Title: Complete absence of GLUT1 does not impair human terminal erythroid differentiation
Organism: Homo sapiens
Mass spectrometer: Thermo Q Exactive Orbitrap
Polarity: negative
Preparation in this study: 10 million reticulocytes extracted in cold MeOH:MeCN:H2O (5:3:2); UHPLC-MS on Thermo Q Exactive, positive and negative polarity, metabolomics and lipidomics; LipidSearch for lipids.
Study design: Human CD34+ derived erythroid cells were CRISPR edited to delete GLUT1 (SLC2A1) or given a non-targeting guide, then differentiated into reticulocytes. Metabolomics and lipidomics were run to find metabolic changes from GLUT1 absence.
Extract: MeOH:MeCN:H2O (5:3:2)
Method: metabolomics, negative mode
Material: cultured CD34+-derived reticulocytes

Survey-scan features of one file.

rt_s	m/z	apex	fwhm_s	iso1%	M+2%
132	185.0596	9.8e3	7	-	-
132	156.9433	8.0e3	6	-	-
132	131.9886	7.2e3	7	-	-
132	279.1960	6.2e3	4	-	-
132	122.9742	5.6e3	4	-	-
132	185.1172	5.4e3	5	-	-
132	169.0647	5.2e3	5	-	-
132	475.3818	5.1e3	5	-	-
132	137.9852	4.8e3	5	-	-
132	419.2998	4.5e3	4	-	-
132	339.2534	4.0e3	3	-	-
132	635.3355	3.6e4	2	-	-
132	423.1116	2.6e4	2	-	-
132	662.3543	2.2e4	2	-	-
132	169.0858	6.3e3	4	-	-
132	340.2028	5.1e3	3	-	-
133	291.1599	1.7e4	2	-	-
133	547.4216	8.3e3	6	-	-
133	481.3016	6.7e3	5	-	-
133	671.9487	5.7e3	3	-	-
133	122.0232	5.5e3	5	-	-
133	909.5497	5.4e3	2	-	-
133	417.3033	5.1e3	5	-	-
133	355.2485	9.2e3	3	-	-
133	347.2619	8.8e3	4	-	-
133	273.1493	8.2e3	2	-	-
133	247.1697	3.7e4	2	-	-
133	293.2119	3.0e4	3	-	-
133	291.1961	2.9e4	1	-	-
134	883.5339	5.6e4	5	56	-
134	305.1761	3.8e4	1	-	-
134	513.2367	2.6e4	28	-	-
134	515.4496	2.1e4	1	-	-
134	768.5545	2.0e4	31	-	-
134	776.5436	1.8e4	7	60	-
134	285.2069	1.4e4	4	-	-
134	405.3035	1.4e4	11	-	-
134	468.2336	1.3e4	21	-	-
134	797.5219	1.3e4	2	-	-
134	321.2431	1.2e4	3	-	-
134	317.2117	1.1e4	4	-	-
134	141.0154	1.0e4	9	-	-
134	760.5488	8.3e3	12	-	-
134	309.1376	7.5e3	3	-	-
134	450.2618	7.0e3	4	-	-
134	341.2514	6.8e3	9	-	-
134	211.0454	5.8e4	2	-	-
134	73.0099	4.7e4	2	-	-
134	871.5487	4.4e4	6	67	-
134	455.2676	3.8e4	19	-	-
134	118.9610	3.3e4	1	-	-
134	133.9846	2.6e4	2	-	-
134	427.0670	1.8e4	1	-	-
134	75.9887	1.8e4	1	-	-
134	413.1658	1.7e4	11	-	-
134	281.2119	1.6e4	2	-	-
134	131.0699	1.3e4	2	-	-
134	405.1224	1.2e4	6	-	-
134	921.4591	9.9e3	4	-	-
134	472.2579	7.8e3	13	-	-
134	367.2433	7.5e3	6	-	-
134	526.2930	1.9e4	3	-	-
134	91.0190	1.5e4	3	-	-
134	780.5189	8.5e3	4	-	-
135	283.2275	2.8e4	6	-	-
135	307.1936	6.0e4	16	-	-
135	377.2724	4.0e4	31	-	-
135	403.2881	3.5e4	16	26	32
135	343.2669	2.7e4	16	-	-
135	597.3677	1.9e4	4	-	-
135	521.2188	1.7e4	5	-	-
135	285.2432	1.6e4	5	-	-
135	415.3177	1.5e4	1	-	-
135	161.0993	1.3e4	1	-	-
135	197.0133	9.7e3	7	-	-
135	746.5107	9.6e3	5	-	-
135	417.3030	9.6e3	2	-	-
135	535.3505	9.5e3	5	-	-
135	595.8884	9.5e3	6	-	-
135	92.9997	9.5e3	4	-	-
135	98.0231	8.7e3	11	-	-
135	379.2438	8.5e3	3	-	-
135	411.2336	8.3e3	6	-	-
135	285.0827	7.1e3	11	-	-
135	700.4813	7.0e3	3	-	-
135	130.9427	6.8e3	6	-	-
136	467.2314	4.1e4	20	-	-
136	528.2725	3.7e4	2	28	-
136	771.5171	3.2e4	3	56	-
136	833.5174	1.5e4	4	-	-
136	390.2767	1.5e4	17	-	-
136	672.4534	9.2e3	6	-	-
136	507.1900	6.0e4	2	36	-
136	425.1848	4.4e4	16	-	-
136	313.2382	4.0e4	2	-	-
136	741.4984	1.0e4	3	-	-
136	327.2538	9.4e3	2	-	-
136	309.1734	8.9e3	9	-	-
136	381.2595	7.1e3	4	-	-
136	832.5122	6.5e3	2	-	-
136	199.0061	5.8e3	5	-	-
136	495.1822	3.7e4	2	-	-
136	522.2014	2.4e4	2	-	-
136	798.5357	2.0e4	5	-	-
136	671.4159	1.9e4	2	-	-
136	311.2589	1.2e4	8	-	-
136	257.2118	9.3e3	2	-	-
136	325.2565	7.8e3	10	-	-
136	145.0312	7.5e3	6	-	-
136	713.4880	6.8e3	2	-	-
136	433.2616	6.5e3	4	-	-
136	743.4872	6.4e3	2	-	-
137	441.1948	4.5e4	2	-	-
137	301.1805	3.5e4	2	-	-
137	241.0383	1.4e4	2	-	-
137	351.0722	1.1e4	19	-	-
137	340.2388	5.4e3	2	-	-
137	299.0435	2.1e4	5	-	-
137	600.1091	1.4e4	3	-	-
137	561.3792	1.1e4	5	-	-
137	287.9938	7.8e3	5	-	-
137	593.3921	6.2e3	17	-	-
137	149.9932	6.2e3	4	-	-
138	295.2274	5.9e4	3	19	-
138	797.5339	2.8e4	7	-	-
138	769.5023	1.8e4	3	71	-
138	909.5493	1.7e4	2	57	-
138	211.1695	1.7e4	5	-	-
138	427.2182	1.7e4	4	-	-
138	874.5676	1.3e4	7	-	-
138	591.3894	1.1e4	3	-	-
138	354.2024	1.1e4	17	-	-
138	409.2621	9.4e3	8	-	-
138	443.1923	7.9e3	3	-	-
138	378.3034	7.4e3	4	-	-
138	169.0858	7.0e3	8	-	-
138	135.0491	6.2e3	7	-	-
138	279.2325	5.7e3	6	-	-
138	201.1122	5.7e3	5	-	-
138	313.1647	5.1e3	4	-	-
138	115.9191	5.9e4	7	-	-
138	339.3262	2.4e4	5	26	-
138	299.2224	2.1e4	2	-	-
138	859.5329	2.0e4	5	67	-
138	136.8972	1.9e4	6	-	-
138	363.1844	1.7e4	12	-	-
138	469.2830	1.6e4	23	-	-
138	456.2702	1.2e4	15	-	-
138	527.2527	1.2e4	7	-	-
138	764.5801	8.6e3	5	-	-
138	613.5590	8.4e3	4	-	-
138	216.0124	8.3e3	14	-	-
138	330.2910	8.2e3	5	-	-
138	869.5540	8.0e3	4	-	-
138	503.2082	6.8e3	8	-	-
138	554.2880	6.3e3	2	-	-
138	485.2709	5.9e3	3	-	-
139	539.3375	5.4e4	2	31	-
139	602.3327	2.1e4	1	-	-
139	264.1601	2.0e4	3	-	-
139	795.5175	1.5e4	5	-	-
139	599.5001	8.7e3	5	-	-
139	572.4807	6.8e3	7	-	-
139	831.5936	6.5e3	6	-	-
139	825.5535	6.5e3	4	-	-
139	873.5643	2.6e4	7	-	-
139	505.3744	1.5e4	2	-	-
139	347.1710	1.2e4	2	-	-
139	301.1655	1.0e4	2	-	-
139	211.1331	6.2e3	8	-	-
140	582.5097	2.8e4	8	38	-
140	447.0635	1.0e4	2	-	-
140	472.2232	5.8e3	3	-	-
140	150.0005	5.8e3	7	-	-
140	551.3611	5.7e3	4	-	-
140	365.3419	4.4e4	5	28	-
140	145.0492	1.8e4	3	-	-
140	419.3002	7.0e3	8	-	-
140	279.1871	5.9e3	3	-	-
141	669.4008	1.1e4	3	47	-
141	687.4108	9.1e3	3	-	-
141	639.1272	4.8e3	2	-	-
141	294.1789	4.6e3	4	-	-
141	677.4482	4.0e3	2	-	-
141	468.2886	5.0e4	26	-	-
141	823.5487	3.7e4	8	55	-
141	509.2606	1.2e4	3	-	-
141	585.5275	8.3e3	10	-	-
141	619.4837	8.2e3	7	-	-
141	671.4480	8.1e3	7	-	-
141	135.0435	8.1e3	8	-	-
141	158.0809	4.7e3	4	-	-
142	225.1852	5.6e4	3	-	-
142	635.4786	5.5e4	2	41	-
142	629.4969	2.1e4	1	-	-
142	535.4084	2.1e4	11	-	-
142	671.4159	2.1e4	2	-	-
142	373.2774	1.5e4	28	-	-
142	397.3318	1.4e4	3	-	-
142	426.1867	1.3e4	17	-	-
142	705.9803	1.2e4	3	-	-
142	341.2693	1.0e4	3	-	-
142	475.3901	9.7e3	10	-	-
142	643.5753	9.2e3	19	-	-
142	378.2754	8.7e3	8	-	-
142	791.5990	8.2e3	5	-	-
142	369.3004	8.2e3	3	-	-
142	159.0287	7.9e3	2	-	-
142	759.6168	7.5e3	19	-	-
142	417.3035	7.2e3	4	-	-
142	791.5607	7.1e3	25	-	-
142	68.9941	7.0e3	16	-	-
142	815.5630	6.4e3	3	-	-
142	780.5183	6.3e3	5	-	-
142	182.9875	5.3e3	5	-	-
142	455.2764	1.4e4	2	-	-
143	911.5645	4.3e4	5	71	18
143	561.2499	3.5e4	3	35	-
143	575.1740	2.7e4	2	-	-
143	696.9564	8.3e3	3	-	-
143	429.2853	6.9e3	2	-	-
143	140.9848	5.4e3	8	-	-
143	330.2911	7.2e3	3	-	-
143	271.2276	3.2e4	2	-	-
143	727.4422	2.5e4	1	39	-
144	243.0527	5.0e4	2	-	-
144	285.0647	4.4e4	2	-	-
144	301.2169	3.9e4	2	24	-
144	74.9880	3.2e4	2	-	-
144	227.0214	3.2e4	1	-	-
144	211.0454	2.9e4	1	-	-
144	524.1107	2.6e4	1	-	-
144	225.0613	2.6e4	2	-	-
144	93.0173	1.5e4	2	-	-
144	828.5745	1.4e4	8	61	-
144	73.0099	1.4e4	1	-	-
144	168.9881	1.3e4	8	-	-
144	92.0200	1.0e4	3	-	-
144	387.2932	1.0e4	20	-	-
144	197.0133	8.2e3	3	-	-
144	702.5398	8.0e3	22	-	-
144	741.4976	7.6e3	4	-	-
144	92.9997	7.4e3	2	-	-
144	835.5319	4.0e4	10	-	-
144	501.0863	3.3e4	2	-	-
144	752.5596	2.8e4	22	-	-
144	762.5076	2.6e4	5	43	-
144	849.5638	2.1e4	5	49	-
144	672.9552	1.4e4	1	-	-
144	784.5126	1.2e4	11	-	-
144	441.2625	1.1e4	4	-	-
144	423.2712	9.2e3	6	-	-
144	825.5547	7.3e3	1	-	-
144	173.1170	6.4e3	11	-	-
144	715.6094	6.4e3	11	-	-
144	100.9659	6.1e3	3	-	-
144	551.1979	5.6e3	2	-	-
145	444.2441	5.8e4	38	-	-
145	804.5755	2.9e4	33	-	-
145	595.3872	2.1e4	2	-	-
145	773.5327	1.7e4	6	72	-
145	696.4552	1.0e4	3	-	-
145	378.3030	1.0e4	7	-	-
145	514.2390	8.7e3	26	-	-
145	289.0866	6.6e3	5	-	-
145	831.5931	6.3e3	2	-	-
145	611.3815	5.5e3	3	-	-
145	251.2011	1.6e4	2	-	-
145	131.0698	8.7e3	14	-	-
145	474.2218	7.7e3	23	-	-
145	139.0134	5.5e3	9	-	-
146	568.3612	2.4e4	10	-	-
146	339.2898	2.3e4	2	-	-
146	199.1330	1.8e4	4	-	-
146	431.2104	1.5e4	2	-	-
146	543.4805	1.3e4	2	-	-
146	481.3017	1.0e4	18	-	-
146	309.1735	9.3e3	2	-	-
146	215.1280	9.3e3	3	-	-
146	311.2588	9.0e3	2	-	-
146	201.1123	8.1e3	31	-	-
146	179.0549	7.9e3	9	-	-
146	288.0722	7.1e3	9	-	-
146	157.0493	6.5e3	7	-	-
146	285.2428	6.4e3	2	-	-
146	168.0290	6.3e3	8	-	-
146	138.8944	6.1e3	2	-	-
146	596.1197	4.8e3	2	-	-
146	187.0964	6.1e4	4	-	-
146	539.3383	1.7e4	2	-	-
146	502.2935	1.2e4	5	-	-
146	530.1393	9.3e3	6	-	-
146	125.0956	6.9e3	2	-	-
146	199.0966	6.8e3	10	-	-
146	216.0541	6.3e3	3	-	-
146	367.2435	5.5e3	2	-	-
147	575.3140	1.3e4	2	-	-
147	875.5792	1.2e4	8	-	-
147	551.3618	7.0e3	5	-	-
147	861.5490	2.6e4	7	61	-
147	431.3162	1.3e4	2	-	-
147	371.0655	8.2e3	4	-	-
147	169.0646	5.3e3	10	-	-
147	833.5162	5.2e3	2	-	-
147	555.2653	4.9e3	4	-	-
148	173.0807	5.4e4	2	-	-
148	771.5177	2.8e4	5	61	-
148	745.5033	1.6e4	5	57	-
148	582.3777	9.4e3	11	-	-
148	219.1018	5.1e3	3	-	-
148	569.3282	4.8e3	3	-	-
148	277.2168	2.6e4	3	-	-
148	746.5609	1.3e4	22	-	-
148	251.2012	1.3e4	2	-	-
148	85.0278	6.1e3	11	-	-
148	585.3511	5.2e3	4	-	-
148	678.4534	4.8e3	3	-	-
149	528.3088	3.6e4	3	41	-
149	158.1254	1.1e4	34	-	-
149	199.8500	7.5e3	3	-	-
149	730.5027	7.0e3	5	-	-
149	860.5431	6.5e3	8	-	-
149	154.9642	6.0e3	3	-	-
149	158.0810	4.8e3	2	-	-
149	778.5722	5.6e3	4	-	-
149	239.2010	4.7e4	3	-	-
149	613.3324	3.4e4	2	-	-
149	640.3517	1.5e4	2	-	-
149	799.5478	1.2e4	7	40	-
149	568.4935	7.8e3	5	-	-
149	558.3325	6.5e3	6	-	-
149	100.9659	5.1e3	3	-	-
149	72.9914	4.4e3	2	-	-
150	171.1378	3.5e4	4	-	-
150	452.2778	8.6e3	5	-	-
150	171.0651	5.2e3	4	-	-
150	460.3427	3.7e4	2	29	-
150	556.3037	2.4e4	3	-	-
150	797.5333	1.2e4	5	-	-
150	818.5898	9.2e3	17	-	-
150	754.5024	7.1e3	5	-	-
150	92.9997	6.4e3	3	-	-
150	820.5577	5.6e3	6	-	-
151	250.1443	2.6e4	2	-	-
151	477.2640	1.3e4	2	-	-
151	142.9235	1.3e4	24	-	-
151	216.0540	6.9e3	7	-	-
151	212.9983	6.6e3	7	-	-
151	613.5589	6.3e3	19	-	-
151	327.2536	5.6e3	5	-	-
151	816.5748	1.1e4	31	-	-
151	88.0387	5.9e3	12	-	-
152	385.3069	2.4e4	2	-	-
152	361.2622	1.6e4	2	-	-
152	611.3284	1.2e4	37	-	-
152	313.2382	8.8e3	11	-	-
152	826.5230	6.1e3	3	-	-
152	345.2827	5.7e3	5	-	-
152	727.5473	5.3e3	4	-	-
152	464.2774	2.9e4	4	35	-
152	760.5126	1.2e4	28	-	-
152	145.0492	1.0e4	4	-	-
152	871.5713	9.3e3	3	-	-
152	704.5969	8.2e3	11	-	-
152	170.0447	5.8e3	12	-	-
152	672.4528	1.2e4	7	-	-
153	910.4536	3.5e4	22	-	-
153	837.5468	2.7e4	23	-	-
153	832.6066	2.2e4	7	42	-
153	790.5961	1.7e4	9	47	-
153	830.5905	1.4e4	8	63	-
153	832.5113	1.2e4	6	-	-
153	785.5077	1.0e4	16	-	-
153	912.4601	9.2e3	28	-	-
153	173.1171	9.1e3	10	-	-
153	361.2773	8.7e3	3	-	-
153	590.3820	8.2e3	3	-	-
153	888.4692	8.1e3	20	-	-
153	761.5793	7.9e3	10	-	-
153	325.2745	7.7e3	7	-	-
153	854.5909	7.2e3	6	-	-
153	793.5343	7.2e3	11	-	-
153	765.5060	6.4e3	4	-	-
153	287.9939	6.2e3	11	-	-
153	171.0650	5.7e3	13	-	-
153	171.0471	5.6e3	5	-	-
153	273.1340	5.5e3	5	-	-
153	786.5304	4.4e4	25	-	-
153	802.5590	2.7e4	8	46	-
153	446.2408	2.3e4	21	-	-
153	478.2932	2.1e4	3	-	-
153	805.5784	1.7e4	20	46	-
153	825.5641	1.0e4	2	66	-
153	696.4548	9.8e3	3	85	-
153	530.1391	8.5e3	6	-	-
153	197.0133	6.2e3	8	-	-
153	159.9179	6.1e3	11	-	-
153	161.0990	5.8e3	4	-	-
153	113.0592	5.4e3	3	-	-
154	726.5437	1.5e4	11	-	-
